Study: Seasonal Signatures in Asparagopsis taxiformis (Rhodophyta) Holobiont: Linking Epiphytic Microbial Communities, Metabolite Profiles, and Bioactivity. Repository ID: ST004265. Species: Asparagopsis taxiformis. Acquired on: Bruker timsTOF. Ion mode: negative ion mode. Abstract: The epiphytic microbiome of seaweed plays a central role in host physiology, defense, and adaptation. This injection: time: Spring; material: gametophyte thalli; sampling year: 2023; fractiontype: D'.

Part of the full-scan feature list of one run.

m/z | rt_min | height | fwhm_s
620.561 | 6.36 | 2.1e3 | 4
422.657 | 6.36 | 2.0e3 | 52
518.758 | 6.36 | 1.8e3 | 5
594.608 | 6.36 | 1.6e3 | 12
232.044 | 6.37 | 3.9e3 | 5
756.423 | 6.37 | 3.2e3 | 12
520.755 | 6.37 | 1.6e3 | 5
136.877 | 6.37 | 1.1e3 | 5
772.413 | 6.39 | 3.1e3 | 6
750.429 | 6.39 | 2.9e3 | 14
782.403 | 6.39 | 2.3e3 | 4
666.508 | 6.41 | 2.5e3 | 7
208.928 | 6.41 | 2.1e3 | 8
664.510 | 6.41 | 1.9e3 | 4
206.930 | 6.41 | 1.5e3 | 9
270.943 | 6.41 | 1.4e3 | 52
140.978 | 6.43 | 3.2e3 | 151
630.588 | 6.43 | 2.5e3 | 11
632.588 | 6.43 | 2.2e3 | 17
668.507 | 6.43 | 1.9e3 | 4
276.800 | 6.46 | 3.5e3 | 54
678.512 | 6.46 | 2.3e3 | 11
670.521 | 6.46 | 2.2e3 | 11
310.878 | 6.46 | 2.1e3 | 120
550.663 | 6.46 | 2.0e3 | 8
546.826 | 6.46 | 1.6e3 | 7
546.588 | 6.46 | 1.2e3 | 8
642.509 | 6.48 | 3.7e3 | 6
634.517 | 6.48 | 3.7e3 | 7
577.655 | 6.48 | 3.1e3 | 5
758.431 | 6.48 | 2.9e3 | 6
581.652 | 6.48 | 2.4e3 | 5
340.750 | 6.50 | 2.3e3 | 44
445.162 | 6.50 | 2.0e3 | 6
352.864 | 6.50 | 1.4e3 | 10
456.835 | 6.50 | 1.0e3 | 6
430.863 | 6.52 | 3.3e3 | 6
594.694 | 6.52 | 2.6e3 | 6
416.844 | 6.52 | 2.6e3 | 25
508.774 | 6.52 | 2.1e3 | 5
204.971 | 6.52 | 1.6e3 | 45
586.702 | 6.54 | 2.8e3 | 6
520.674 | 6.54 | 2.2e3 | 8
282.975 | 6.54 | 1.9e3 | 13
172.911 | 6.54 | 1.1e3 | 13
662.615 | 6.57 | 4.1e3 | 5
664.614 | 6.57 | 4.0e3 | 7
518.677 | 6.57 | 3.7e3 | 7
818.455 | 6.57 | 3.6e3 | 8
820.453 | 6.57 | 3.4e3 | 7
284.972 | 6.57 | 2.5e3 | 13
271.228 | 6.57 | 1.9e3 | 5
178.844 | 6.57 | 1.5e3 | 8
430.697 | 6.61 | 4.0e3 | 6
465.092 | 6.64 | 3.9e3 | 12
467.090 | 6.64 | 3.6e3 | 10
115.040 | 6.64 | 3.2e3 | 6
385.165 | 6.64 | 3.0e3 | 8
274.822 | 6.64 | 2.9e3 | 19
431.171 | 6.66 | 3.5e3 | 6
513.078 | 6.66 | 3.2e3 | 13
297.153 | 6.66 | 2.8e3 | 10
244.828 | 6.66 | 2.3e3 | 255
236.755 | 6.69 | 2.1e3 | 7
242.750 | 6.69 | 2.0e3 | 6
350.234 | 6.69 | 1.9e3 | 9
426.666 | 6.69 | 1.6e3 | 5
310.935 | 6.69 | 1.5e3 | 29
424.668 | 6.71 | 2.5e3 | 7
200.838 | 6.71 | 1.4e3 | 8
273.207 | 6.72 | 1.9e3 | 21
541.705 | 6.74 | 2.7e3 | 6
682.743 | 6.74 | 2.1e3 | 5
468.735 | 6.76 | 4.0e3 | 6
466.736 | 6.76 | 3.8e3 | 6
684.740 | 6.76 | 2.9e3 | 7
686.739 | 6.76 | 2.6e3 | 5
288.738 | 6.76 | 1.9e3 | 19
508.688 | 6.78 | 3.6e3 | 5
276.819 | 6.78 | 2.8e3 | 17
284.742 | 6.78 | 2.5e3 | 23
430.760 | 6.78 | 2.3e3 | 5
282.844 | 6.78 | 2.2e3 | 5
513.688 | 6.80 | 2.1e3 | 5
458.657 | 6.83 | 4.1e3 | 6
608.662 | 6.83 | 3.1e3 | 9
416.842 | 6.83 | 1.8e3 | 28
144.965 | 6.83 | 1.5e3 | 33
674.517 | 6.83 | 1.4e3 | 11
588.566 | 6.86 | 3.9e3 | 7
584.572 | 6.86 | 3.8e3 | 6
518.695 | 6.86 | 3.7e3 | 7
600.584 | 6.86 | 2.6e3 | 6
606.663 | 6.86 | 2.5e3 | 10
475.172 | 6.86 | 2.5e3 | 6
244.906 | 6.86 | 2.2e3 | 133
598.587 | 6.86 | 2.2e3 | 6
686.755 | 6.88 | 2.3e3 | 9
268.846 | 6.90 | 2.1e3 | 9
632.623 | 6.90 | 2.0e3 | 5
638.618 | 6.90 | 2.0e3 | 6
688.752 | 6.90 | 1.7e3 | 5
684.758 | 6.90 | 1.7e3 | 5
270.844 | 6.92 | 3.7e3 | 7
272.842 | 6.92 | 1.8e3 | 5
118.913 | 6.92 | 1.4e3 | 7
246.926 | 6.94 | 2.9e3 | 12
754.488 | 6.96 | 3.9e3 | 5
758.484 | 6.96 | 3.8e3 | 4
248.923 | 6.96 | 2.2e3 | 12
304.831 | 6.96 | 2.1e3 | 8
309.205 | 6.96 | 1.6e3 | 20
204.971 | 6.96 | 1.1e3 | 9
302.834 | 6.98 | 3.2e3 | 5
298.839 | 6.98 | 3.0e3 | 5
236.756 | 6.98 | 2.3e3 | 6
601.787 | 6.98 | 2.2e3 | 4
242.750 | 6.98 | 2.1e3 | 6
306.830 | 6.98 | 1.9e3 | 5
376.907 | 6.98 | 1.4e3 | 32
603.784 | 6.98 | 1.3e3 | 4
424.737 | 6.99 | 2.5e3 | 5
422.739 | 6.99 | 1.9e3 | 5
389.864 | 7.01 | 3.8e3 | 6
344.936 | 7.01 | 3.3e3 | 13
549.715 | 7.01 | 3.0e3 | 6
547.717 | 7.01 | 2.4e3 | 4
506.833 | 7.01 | 1.9e3 | 43
340.940 | 7.03 | 3.8e3 | 12
274.182 | 7.03 | 3.4e3 | 8
656.591 | 7.03 | 2.5e3 | 4
394.851 | 7.03 | 1.5e3 | 28
194.906 | 7.03 | 1.4e3 | 18
658.589 | 7.05 | 3.9e3 | 4
204.913 | 7.05 | 3.0e3 | 131
310.839 | 7.05 | 2.1e3 | 7
288.738 | 7.05 | 1.7e3 | 5
181.135 | 7.05 | 1.3e3 | 25
244.875 | 7.05 | 1.3e3 | 19
388.749 | 7.07 | 3.1e3 | 6
390.747 | 7.07 | 2.7e3 | 8
198.840 | 7.07 | 2.1e3 | 5
353.201 | 7.08 | 2.5e3 | 5
202.836 | 7.08 | 1.7e3 | 4
144.965 | 7.08 | 1.4e3 | 39
594.592 | 7.10 | 2.8e3 | 5
588.597 | 7.10 | 2.6e3 | 5
546.645 | 7.10 | 2.3e3 | 5
297.244 | 7.10 | 2.1e3 | 5
548.644 | 7.10 | 1.7e3 | 5
638.581 | 7.12 | 2.9e3 | 5
640.579 | 7.12 | 2.3e3 | 4
195.139 | 7.14 | 2.5e3 | 6
692.525 | 7.18 | 3.3e3 | 8
690.527 | 7.18 | 2.7e3 | 5
694.522 | 7.18 | 2.6e3 | 7
252.751 | 7.18 | 1.8e3 | 5
166.958 | 7.20 | 1.7e3 | 45
430.760 | 7.22 | 4.1e3 | 5
374.752 | 7.22 | 3.9e3 | 8
432.758 | 7.22 | 3.4e3 | 8
354.847 | 7.22 | 2.9e3 | 5
235.134 | 7.22 | 2.7e3 | 5
250.754 | 7.22 | 2.0e3 | 8
164.919 | 7.24 | 4.1e3 | 26
710.467 | 7.24 | 4.0e3 | 5
714.463 | 7.24 | 3.8e3 | 5
662.480 | 7.24 | 3.2e3 | 5
668.475 | 7.24 | 2.9e3 | 5
350.851 | 7.24 | 2.8e3 | 5
284.742 | 7.24 | 2.1e3 | 5
450.751 | 7.24 | 1.8e3 | 9
288.738 | 7.24 | 1.5e3 | 13
608.588 | 7.24 | 1.5e3 | 5
418.661 | 7.27 | 2.8e3 | 12
340.832 | 7.27 | 2.3e3 | 7
656.573 | 7.27 | 2.1e3 | 5
688.654 | 7.27 | 1.9e3 | 6
622.604 | 7.27 | 1.9e3 | 13
448.752 | 7.27 | 1.7e3 | 8
319.231 | 7.27 | 1.7e3 | 6
644.705 | 7.27 | 1.5e3 | 5
295.228 | 7.29 | 3.2e3 | 10
712.549 | 7.29 | 3.1e3 | 9
720.541 | 7.29 | 2.8e3 | 9
620.606 | 7.29 | 2.7e3 | 12
420.659 | 7.29 | 2.6e3 | 10
752.520 | 7.31 | 1.3e3 | 5
299.260 | 7.31 | 1.3e3 | 9
670.598 | 7.31 | 1.2e3 | 8
166.917 | 7.33 | 3.8e3 | 34
383.244 | 7.34 | 2.3e3 | 11
569.265 | 7.38 | 3.1e3 | 6
672.597 | 7.38 | 1.2e3 | 11
225.186 | 7.40 | 4.0e3 | 7
653.302 | 7.47 | 2.6e3 | 6
244.875 | 7.47 | 1.2e3 | 7
213.186 | 7.49 | 3.7e3 | 9
246.826 | 7.49 | 3.0e3 | 9
654.567 | 7.49 | 2.6e3 | 15
